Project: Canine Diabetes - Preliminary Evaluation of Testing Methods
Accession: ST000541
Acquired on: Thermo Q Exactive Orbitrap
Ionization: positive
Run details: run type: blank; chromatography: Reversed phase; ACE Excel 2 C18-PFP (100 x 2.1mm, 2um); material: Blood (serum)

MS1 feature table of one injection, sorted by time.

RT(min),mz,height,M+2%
11.95,242.211,1.1e5,-
11.95,82.022,4.8e5,-
11.95,178.034,1.5e5,-
11.96,216.123,2.2e5,-
11.96,134.044,2.2e5,-
11.96,260.112,1.7e5,-
11.96,92.503,1.1e5,-
11.96,169.158,2.5e5,-
11.96,70.012,5.0e5,-
11.96,174.601,1.1e5,-
11.97,82.022,4.0e5,-
11.97,73.532,1.3e5,-
11.97,89.008,3.7e5,-
11.97,77.998,1.2e5,-
11.98,91.504,7.7e5,-
11.98,70.012,4.6e5,-
11.98,110.989,1.2e5,-
12.00,92.522,2.0e5,-
12.01,111.051,1.3e5,-
12.01,102.061,2.5e5,-
12.01,255.158,1.1e5,-
12.02,317.279,1.0e5,-
12.02,82.019,9.8e4,-
12.02,83.517,1.9e5,-
12.02,172.169,1.5e5,-
12.03,70.012,4.3e5,-
12.03,82.022,4.4e5,-
12.04,99.014,1.9e5,-
12.04,92.503,1.1e5,-
12.04,88.076,2.3e5,-
12.04,88.509,1.1e5,-
12.05,84.064,4.6e5,-
12.05,296.255,1.8e5,-
12.06,102.006,2.5e5,-
12.06,92.503,1.2e5,-
12.07,409.161,3.1e5,-
12.07,73.532,1.3e5,-
12.07,110.989,1.2e5,-
12.08,185.153,3.4e5,-
12.08,82.022,4.2e5,-
12.09,92.522,2.1e5,-
12.09,209.189,1.4e5,-
12.09,111.051,1.3e5,-
12.09,83.517,1.7e5,-
12.10,109.042,1.8e5,-
12.10,197.189,1.1e5,-
12.10,181.086,1.6e5,-
12.10,82.022,4.2e5,-
12.10,92.503,1.4e5,-
12.10,219.137,1.1e5,-
12.11,219.606,1.5e5,-
12.11,199.093,1.1e5,-
12.11,262.143,4.5e5,-
12.11,102.006,2.3e5,-
12.11,110.989,1.3e5,-
12.12,254.210,1.1e5,-
12.12,276.193,1.3e5,-
12.12,328.211,1.0e5,-
12.12,99.014,1.8e5,-
12.14,89.008,4.1e5,-
12.14,73.532,1.4e5,-
12.14,95.045,2.1e5,-
12.14,83.517,1.7e5,-
12.15,111.051,1.4e5,-
12.15,102.061,2.5e5,-
12.15,77.998,1.1e5,-
12.17,70.012,4.1e5,-
12.17,102.007,2.4e5,-
12.17,110.990,1.4e5,-
12.17,216.096,3.6e5,-
12.17,83.517,1.5e5,-
12.17,186.221,3.4e5,-
12.17,333.166,2.4e5,-
12.18,92.503,1.2e5,-
12.18,171.137,7.5e5,-
12.18,153.127,2.2e5,-
12.18,290.268,1.9e5,-
12.19,89.008,3.7e5,-
12.19,209.153,3.0e5,-
12.19,102.006,2.4e5,-
12.19,83.517,1.9e5,-
12.20,227.200,2.0e5,-
12.20,135.080,1.2e5,-
12.21,89.008,4.1e5,-
12.21,309.168,1.5e5,-
12.22,70.012,4.1e5,-
12.22,83.517,1.5e5,-
12.22,82.022,4.2e5,-
12.22,102.061,2.4e5,-
12.22,285.204,1.1e5,-
12.23,92.503,1.3e5,-
12.24,77.998,1.0e5,-
12.25,83.517,1.7e5,-
12.25,92.503,1.4e5,-
12.26,70.012,4.0e5,-
12.26,82.019,1.0e5,-
12.26,376.201,2.3e5,-
12.26,119.082,1.1e5,-
12.27,73.532,1.2e5,-
12.27,373.294,9.2e4,-
12.27,102.007,2.0e5,-
12.27,103.037,2.0e5,-
12.28,89.008,4.5e5,-
12.28,92.522,1.9e5,-
12.28,91.008,1.7e5,-
12.28,83.517,1.5e5,-
12.28,99.014,2.1e5,-
12.28,88.509,1.2e5,-
12.28,540.410,3.4e5,-
12.28,111.052,1.5e5,-
12.29,102.006,2.4e5,-
12.29,295.189,9.3e4,-
12.30,73.532,1.3e5,-
12.30,70.012,4.3e5,-
12.30,523.383,9.9e4,-
12.31,77.999,1.3e5,-
12.32,70.012,3.6e5,-
12.32,82.022,3.9e5,-
12.33,373.294,1.7e5,-
12.33,88.076,2.4e5,-
12.33,391.304,2.0e5,-
12.33,413.287,1.8e5,-
12.33,235.642,1.7e5,-
12.34,183.174,2.6e5,-
12.34,277.177,1.2e5,-
12.34,255.195,1.1e5,-
12.34,73.532,1.2e5,-
12.35,92.503,1.6e5,-
12.35,183.137,1.2e5,-
12.35,111.116,1.9e5,-
12.35,129.127,7.7e5,-
12.35,82.022,4.0e5,-
12.35,83.517,1.5e5,-
12.36,111.051,1.7e5,-
12.36,189.606,1.5e5,-
12.36,88.509,1.2e5,-
12.36,84.064,4.4e5,-
12.36,89.008,4.3e5,-
12.36,327.007,3.0e5,89
12.36,331.001,1.2e5,-
12.37,70.012,3.9e5,-
12.37,99.014,1.9e5,-
12.38,83.517,1.4e5,-
12.39,70.012,3.7e5,-
12.39,82.022,3.9e5,-
12.40,223.096,7.0e5,-
12.40,149.023,2.1e5,-
12.40,92.503,1.6e5,-
12.41,177.054,7.5e5,-
12.41,163.133,1.9e5,-
12.41,192.565,1.1e5,-
12.41,172.051,1.0e5,-
12.42,359.239,2.5e5,-
12.42,272.258,2.4e5,-
12.42,92.503,1.5e5,-
12.42,83.517,1.5e5,-
12.42,90.009,1.3e5,-
12.43,89.008,4.5e5,-
12.43,102.061,2.2e5,-
12.44,99.014,2.2e5,-
12.44,329.004,1.0e5,-
12.44,89.008,4.5e5,-
12.44,92.503,1.7e5,-
12.45,191.143,2.9e5,-
12.45,288.289,1.7e5,-
12.46,73.532,1.2e5,-
12.46,213.148,1.7e5,-
12.46,70.012,3.1e5,-
12.46,83.517,1.5e5,-
12.47,90.008,1.1e5,-
12.48,70.012,3.2e5,-
12.49,111.051,1.7e5,-
12.49,92.503,1.5e5,-
12.49,89.008,4.4e5,-
12.49,73.532,1.1e5,-
12.50,99.014,2.0e5,-
12.50,288.252,1.4e5,-
12.50,82.022,4.2e5,-
12.50,102.064,1.0e5,-
12.51,88.509,1.2e5,-
12.51,256.226,4.0e5,-
12.51,311.185,1.8e5,-
12.52,89.008,4.5e5,-
12.52,407.301,4.8e5,-
12.52,200.200,1.2e5,-
12.52,235.607,9.6e4,-
12.53,120.025,1.3e5,-
12.53,70.012,3.5e5,-
12.53,773.492,3.5e5,18
12.53,236.106,2.6e5,-
12.53,419.300,1.8e5,-
12.53,258.616,1.8e5,-
12.53,207.606,1.3e5,-
12.53,414.214,1.2e5,-
12.53,237.106,1.1e5,-
12.54,257.619,4.1e5,-
12.54,768.537,3.7e5,15
12.54,751.510,1.2e5,-
12.54,83.517,1.3e5,-
12.54,211.169,1.2e5,-
12.54,434.311,1.1e5,-
12.54,84.064,5.7e5,-
12.56,88.509,1.2e5,-
12.56,102.007,2.1e5,-
12.57,89.008,4.8e5,-
12.57,73.532,1.1e5,-
12.57,82.022,3.7e5,-
12.57,217.179,2.9e5,-
12.57,99.014,2.4e5,-
12.57,189.606,1.9e5,-
12.57,111.116,4.1e5,-
12.57,193.122,2.5e5,-
12.57,103.037,1.7e5,-
12.57,169.093,1.1e5,-
12.58,91.008,2.2e5,-
12.58,82.019,1.0e5,-
12.58,278.208,3.3e5,-
12.59,89.008,4.5e5,-
12.59,77.999,1.2e5,-
12.59,73.532,1.1e5,-
12.59,111.051,1.8e5,-
12.60,92.503,1.8e5,-
12.62,502.292,1.3e5,-
12.62,111.054,1.3e5,-
12.62,70.012,3.0e5,-
12.62,83.517,1.1e5,-
12.62,73.532,9.7e4,-
12.63,202.086,1.4e5,-
12.63,77.998,1.3e5,-
12.63,263.102,5.9e5,-
12.63,341.146,4.2e5,-
12.63,102.063,1.7e5,-
12.64,89.008,5.1e5,-
12.64,82.022,3.7e5,-
12.64,92.503,1.8e5,-
12.64,598.452,1.7e5,-
12.64,311.126,1.2e5,-
12.65,83.517,1.3e5,-
12.66,99.014,2.3e5,-
12.66,70.012,3.0e5,-
12.66,88.509,1.3e5,-
12.66,288.289,1.2e5,-
12.67,83.517,1.3e5,-
12.67,90.009,1.3e5,-
12.67,111.054,1.1e5,-
12.68,290.208,3.0e5,-
12.68,268.226,2.7e5,-
12.68,217.104,2.4e5,-
12.68,172.956,1.0e5,-
12.68,335.218,9.5e4,-
12.69,88.509,1.3e5,-
12.69,180.101,6.2e5,-
12.69,82.022,3.3e5,-
12.69,73.532,1.0e5,-
12.70,91.008,2.3e5,-
12.70,219.137,1.2e5,-
12.70,299.257,2.1e5,-
12.70,236.221,1.6e5,-
12.70,317.268,1.2e5,-
12.70,89.008,5.4e5,-
12.70,219.195,2.3e5,-
12.70,70.991,1.2e5,-
12.71,92.503,1.9e5,-
12.71,89.008,5.1e5,-
12.71,244.226,2.0e5,-
12.71,92.006,1.0e5,-
12.72,186.185,1.2e5,-
12.72,74.060,4.2e5,-
12.72,99.014,2.6e5,-
12.72,88.509,1.2e5,-
12.74,70.012,3.2e5,-
12.74,77.999,1.4e5,-
12.74,88.509,1.3e5,-
12.74,89.008,4.9e5,-
12.76,502.292,1.0e5,-
12.76,131.552,9.5e4,-
12.76,228.611,1.4e5,-
12.77,140.068,4.9e5,-
12.77,225.148,1.5e5,-
12.77,415.212,1.3e5,-
12.77,433.162,1.2e5,40
12.77,187.584,1.1e5,-
12.77,437.192,3.9e5,-
12.77,197.153,2.3e5,-
12.77,92.503,1.7e5,-
12.77,432.237,1.3e5,-
12.77,91.005,9.4e4,-
12.78,91.008,2.3e5,-
12.78,299.257,3.2e5,-
12.78,281.247,2.9e5,-
12.78,219.137,2.2e5,-
12.78,228.124,1.3e5,-
12.78,73.532,1.0e5,-
12.79,89.008,5.2e5,-
12.79,70.012,2.8e5,-
12.79,219.174,1.5e5,-
12.80,82.022,3.0e5,-
12.80,90.009,1.5e5,-
12.80,218.049,1.4e5,-
12.80,83.517,1.2e5,-
12.80,111.054,9.4e4,-
12.80,197.536,3.7e5,-
12.80,88.509,1.2e5,-
12.81,70.012,2.7e5,-
12.82,89.008,5.4e5,-
12.82,183.174,1.5e5,-
12.82,214.252,1.3e5,-
12.83,70.991,1.6e5,-
12.84,89.008,6.0e5,-
12.85,82.022,3.4e5,-
12.85,99.014,2.1e5,-
12.85,227.200,2.2e5,-
12.85,92.503,2.1e5,-
12.85,249.182,2.0e5,-
12.87,82.022,3.1e5,-
12.87,89.008,6.1e5,-
12.87,227.163,1.2e5,-
12.88,258.278,9.8e4,-
12.88,99.014,2.0e5,-
12.88,143.106,1.5e5,-
12.89,251.163,2.3e5,-
12.90,294.263,2.3e5,-
12.90,277.236,1.8e5,-
12.90,299.218,2.8e5,-
12.90,70.991,1.4e5,-
12.90,92.006,9.5e4,-
12.91,167.106,1.1e5,-
12.91,82.022,2.9e5,-
12.91,70.012,2.6e5,-
12.91,88.509,1.3e5,-
12.92,89.008,5.7e5,-
12.92,77.999,1.4e5,-
12.92,99.014,2.3e5,-
12.92,528.409,1.6e5,-
12.92,73.532,9.5e4,-
12.94,230.247,1.2e5,-
12.94,83.517,1.1e5,-
12.94,265.179,1.7e5,-
12.94,70.991,1.2e5,-
12.95,89.008,5.6e5,-
12.95,227.123,2.7e5,-
12.95,91.008,2.7e5,-
12.95,317.268,7.1e5,-
12.95,185.153,3.5e5,-
12.96,339.250,2.4e5,-
12.96,226.625,1.3e5,-
12.96,263.236,1.1e5,-
12.96,414.214,1.0e5,-
12.96,255.192,5.6e5,-
12.96,233.210,3.3e5,-
12.96,229.121,2.9e5,-
12.97,70.012,2.5e5,-
12.97,484.383,2.4e5,-
12.97,103.037,1.3e5,-
12.98,88.509,1.5e5,-
12.99,102.063,1.4e5,-
12.99,224.011,1.1e5,-
13.00,233.189,4.5e5,-
13.00,88.509,1.4e5,-
13.00,227.200,1.3e5,-
13.01,440.357,3.6e5,-
13.01,92.503,2.0e5,-
13.01,89.008,6.0e5,-
13.02,250.118,5.9e5,-
13.03,83.517,9.6e4,-
13.03,70.991,1.3e5,-
13.04,70.012,2.5e5,-
13.04,259.190,4.4e5,-
13.04,193.503,2.6e5,-
13.04,99.014,2.0e5,-
13.04,92.503,2.2e5,-
13.04,401.286,2.2e5,-
13.04,379.304,1.1e5,-
13.05,197.189,2.7e5,-
13.05,91.008,2.6e5,-
13.05,111.054,1.1e5,-
13.05,396.331,4.7e5,-
13.06,89.008,6.3e5,-
13.06,137.037,1.3e5,-
13.07,269.208,1.5e5,-
13.07,70.991,1.3e5,-
13.07,113.963,1.1e5,-
13.08,89.008,6.4e5,-
13.09,110.990,2.5e5,-
13.09,180.989,1.1e5,-
13.09,73.532,9.9e4,-
13.10,70.012,2.4e5,-
13.10,83.517,1.0e5,-
13.10,357.260,3.1e5,-
13.10,335.278,2.8e5,-
13.11,89.008,6.5e5,-
13.11,352.305,5.2e5,-
13.11,70.991,1.5e5,-
13.13,240.131,1.6e5,-
13.13,217.122,1.4e5,-
13.14,102.062,1.3e5,-
13.14,308.279,4.1e5,-
13.14,208.098,1.2e5,-
13.14,291.252,3.0e5,-
13.14,197.153,2.7e5,-
